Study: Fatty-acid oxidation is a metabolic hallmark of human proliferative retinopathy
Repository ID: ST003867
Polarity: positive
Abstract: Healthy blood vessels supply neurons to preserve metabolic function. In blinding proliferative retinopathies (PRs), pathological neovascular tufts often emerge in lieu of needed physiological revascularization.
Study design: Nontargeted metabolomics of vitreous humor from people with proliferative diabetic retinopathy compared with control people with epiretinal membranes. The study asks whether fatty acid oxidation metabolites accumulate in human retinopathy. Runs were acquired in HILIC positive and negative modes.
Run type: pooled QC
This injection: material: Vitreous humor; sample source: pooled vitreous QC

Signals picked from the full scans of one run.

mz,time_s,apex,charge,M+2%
110.009,522,2.2e7,-,-
110.009,523,1.7e7,-,-
130.087,524,2.1e6,1,-
182.986,525,3.2e6,-,-
84.960,526,3.0e6,-,-
74.097,526,2.7e6,-,-
144.982,527,2.2e6,1,-
167.013,528,2.2e7,1,1
84.960,528,9.6e6,1,-
102.034,528,2.1e6,-,-
204.124,529,1.4e8,1,1
125.986,529,4.1e7,1,1
255.945,529,3.4e6,1,-
214.918,529,3.2e6,1,-
143.997,529,3.0e6,1,1
182.986,529,2.2e6,-,-
158.027,530,2.5e6,-,-
102.034,530,2.0e6,-,-
125.987,532,3.4e7,-,-
198.186,532,2.2e6,-,-
125.987,535,2.5e7,-,-
167.013,535,1.3e7,-,-
84.960,535,6.4e6,-,-
182.986,535,3.4e6,1,-
141.959,535,3.2e6,1,-
162.113,536,7.7e6,-,-
84.960,536,4.9e6,-,-
146.118,536,3.6e6,1,-
141.066,536,3.3e6,-,-
118.086,536,2.3e6,-,-
125.987,537,1.9e7,1,-
138.055,537,5.2e6,1,-
141.066,538,4.5e6,1,1
74.097,538,2.7e6,-,-
198.186,538,2.4e6,-,-
162.113,538,8.6e7,-,-
158.027,538,2.8e6,-,-
118.086,539,5.7e6,-,-
246.172,539,2.2e6,1,-
74.097,539,2.7e6,-,-
162.113,540,2.1e8,1,1
163.116,540,1.6e7,1,1
118.086,540,9.9e6,-,-
84.960,540,3.7e6,-,-
171.149,540,2.0e6,-,-
84.960,541,3.3e6,-,-
163.116,542,1.5e7,1,-
141.959,542,1.8e6,-,-
118.086,543,1.1e8,1,-
257.148,544,3.1e6,1,-
118.086,544,1.5e8,1,-
140.068,544,3.5e6,1,-
156.042,544,2.2e6,-,-
119.090,545,8.2e6,1,-
141.959,546,2.0e6,-,-
162.113,548,2.6e7,-,-
125.987,548,7.7e6,-,-
74.097,548,2.6e6,-,-
144.982,548,1.8e6,-,-
74.097,549,2.5e6,-,-
125.987,552,6.3e6,-,-
141.959,552,2.0e6,-,-
176.122,556,5.6e6,1,1
175.119,557,9.0e7,1,-
176.122,557,5.9e6,1,1
197.101,557,2.1e6,1,-
144.102,558,5.0e6,-,-
198.186,558,2.3e6,-,-
158.027,559,2.8e6,-,-
74.097,559,2.4e6,-,-
145.105,559,2.4e6,-,-
189.135,559,1.9e6,1,-
141.959,560,1.9e6,-,-
198.186,560,2.3e6,-,-
145.105,561,1.0e7,-,-
212.103,562,1.8e6,1,-
116.071,563,2.5e6,-,-
144.102,563,1.3e8,1,-
145.105,563,1.0e7,1,1
144.102,565,6.1e7,-,-
141.959,565,2.9e6,-,-
130.087,566,1.8e6,-,-
147.113,567,5.4e6,-,-
125.987,567,3.0e6,-,-
158.027,568,2.8e6,-,-
84.081,568,1.9e6,-,-
147.113,569,3.7e7,1,-
130.087,569,2.7e7,-,-
84.081,569,2.7e6,1,-
169.095,569,2.6e6,1,1
74.097,569,2.4e6,-,-
148.116,569,2.4e6,1,-
130.087,570,2.6e7,-,-
130.087,571,2.0e7,1,-
141.959,575,2.7e6,-,-
125.987,575,2.6e6,-,-
156.077,576,4.4e6,-,-
74.097,578,2.3e6,-,-
156.077,579,5.0e6,1,-
158.027,579,3.2e6,-,-
229.155,583,6.0e6,1,1
141.959,584,2.8e6,-,-
161.129,587,2.2e6,-,-
203.151,589,7.8e6,1,-
161.129,589,3.7e6,1,-
141.959,596,2.5e6,-,-
74.097,597,2.3e6,-,-
158.027,597,3.0e6,-,-
141.959,602,3.0e6,-,-
125.987,602,1.9e6,-,-
170.093,604,2.3e6,-,-
141.959,604,2.9e6,-,-
170.093,605,2.6e6,1,1
141.959,606,3.3e6,-,-
144.982,607,1.7e6,-,-
74.097,608,2.2e6,-,-
144.982,609,1.7e6,-,-
158.027,612,2.9e6,-,-
141.959,614,2.9e6,-,-
125.987,616,1.7e6,-,-
144.982,617,1.8e6,-,-
74.097,619,2.3e6,-,-
125.987,622,1.7e6,-,-
144.982,622,1.8e6,-,-
74.097,623,2.2e6,-,-
175.145,625,1.7e6,1,-
198.124,626,2.3e6,1,-
141.959,627,2.5e6,-,-
158.027,628,2.9e6,-,-
229.155,630,2.4e6,1,-
258.111,630,7.3e6,1,1
141.959,630,2.7e6,-,-
144.982,633,1.7e6,-,-
74.097,638,2.3e6,-,-
158.027,639,2.8e6,-,-
158.027,647,3.1e6,-,-
141.959,647,2.5e6,-,-
74.097,648,2.2e6,-,-
141.959,651,3.2e6,-,-
74.097,651,2.0e6,-,-
141.959,653,3.3e6,-,-
74.097,654,2.0e6,-,-
158.027,659,2.8e6,-,-
141.959,659,3.7e6,-,-
141.959,664,3.6e6,1,-
158.027,665,3.0e6,-,-
74.097,665,2.2e6,-,-
198.186,666,2.2e6,-,-
74.097,666,2.1e6,-,-
141.959,668,3.2e6,-,-
158.027,669,3.0e6,-,-
141.959,673,3.1e6,-,-
74.097,676,2.1e6,-,-
141.959,677,4.2e6,1,5
182.986,677,4.1e6,1,11
158.027,677,3.1e6,-,-
144.982,677,2.2e6,-,-
74.097,679,2.1e6,-,-
189.160,685,4.0e6,1,-
158.027,687,3.0e6,-,-
182.986,689,3.4e6,-,-
141.959,689,3.3e6,-,-
74.097,689,2.0e6,-,-
144.982,689,1.9e6,-,-
158.027,690,2.9e6,-,-
74.097,693,2.0e6,-,-
158.027,700,3.2e6,-,-
141.959,700,2.9e6,-,-
74.097,700,2.0e6,-,-
74.097,703,2.0e6,-,-
141.959,704,2.3e6,-,-
74.097,709,2.0e6,-,-
158.027,710,3.0e6,-,-
141.959,716,2.7e6,-,-
158.027,717,3.1e6,-,-
74.097,720,1.9e6,-,-
141.959,721,3.2e6,-,-
158.027,725,3.3e6,-,-
74.097,728,1.9e6,-,-
158.027,729,2.9e6,-,-
141.959,733,1.9e6,-,-
141.959,734,1.7e6,-,-
158.027,737,3.1e6,-,-
74.097,737,2.0e6,-,-
141.959,740,1.9e6,-,-
158.027,744,3.4e6,-,-
74.097,744,2.0e6,-,-
158.027,746,3.1e6,-,-
141.959,747,1.8e6,-,-
158.027,755,3.4e6,-,-
74.097,765,1.9e6,-,-
158.027,765,3.4e6,-,-
158.027,771,3.0e6,-,-
158.027,775,3.2e6,-,-
141.959,775,1.9e6,-,-
74.097,776,1.9e6,-,-
141.959,779,1.9e6,-,-
141.959,783,1.9e6,-,-
74.097,784,1.8e6,-,-
74.097,786,2.0e6,-,-
141.959,787,2.0e6,-,-
158.027,788,3.4e6,-,-
158.027,794,3.3e6,-,-
74.097,795,1.8e6,-,-
158.027,796,3.4e6,-,-
74.097,797,1.8e6,-,-
74.097,802,1.7e6,-,-
158.027,804,3.2e6,-,-
74.097,805,1.9e6,-,-
158.027,806,3.2e6,-,-
141.959,807,1.8e6,-,-
141.959,808,2.0e6,-,-
74.097,818,1.8e6,-,-
141.959,819,1.8e6,-,-
158.027,822,3.3e6,-,-
158.027,826,3.2e6,-,-
74.097,828,1.8e6,-,-
74.097,829,1.8e6,-,-
158.027,831,3.3e6,-,-
74.097,832,1.8e6,-,-
158.027,833,3.2e6,-,-
141.959,835,2.1e6,-,-
74.097,835,1.8e6,-,-
74.097,840,1.8e6,-,-
158.027,842,3.4e6,-,-
74.097,843,1.8e6,-,-
74.097,848,1.7e6,-,-
158.027,850,3.2e6,-,-
158.027,852,3.2e6,-,-
141.959,853,2.1e6,-,-
158.028,861,3.4e6,-,-
198.186,861,2.1e6,-,-
74.097,863,1.8e6,-,-
158.027,863,3.3e6,-,-
141.959,868,2.3e6,-,-
74.097,868,1.7e6,-,-
74.097,869,1.7e6,-,-
158.027,872,3.3e6,-,-
74.097,873,1.8e6,-,-
158.027,882,3.5e6,-,-
158.027,885,3.3e6,-,-
141.959,885,2.1e6,-,-
74.097,885,1.7e6,-,-
74.097,890,1.8e6,-,-
74.097,892,1.8e6,-,-
158.027,893,3.3e6,-,-
141.959,895,3.8e6,-,-
182.986,896,3.4e6,-,-
146.981,896,2.0e6,-,-
141.959,896,3.8e6,-,-
74.097,900,1.8e6,-,-
74.097,902,1.8e6,-,-
74.097,909,1.8e6,-,-
141.959,910,1.9e6,-,-
74.097,911,1.9e6,-,-
141.959,917,2.1e6,-,-
74.097,918,1.8e6,-,-
74.097,922,1.8e6,-,-
158.027,923,3.2e6,-,-
74.097,928,1.8e6,-,-
158.027,931,3.3e6,-,-
141.959,934,2.0e6,-,-
74.097,940,1.7e6,-,-
158.027,940,3.4e6,-,-
74.097,944,1.8e6,-,-
158.027,946,3.3e6,-,-
158.027,952,3.3e6,-,-
74.097,952,1.8e6,-,-
158.027,960,3.2e6,-,-
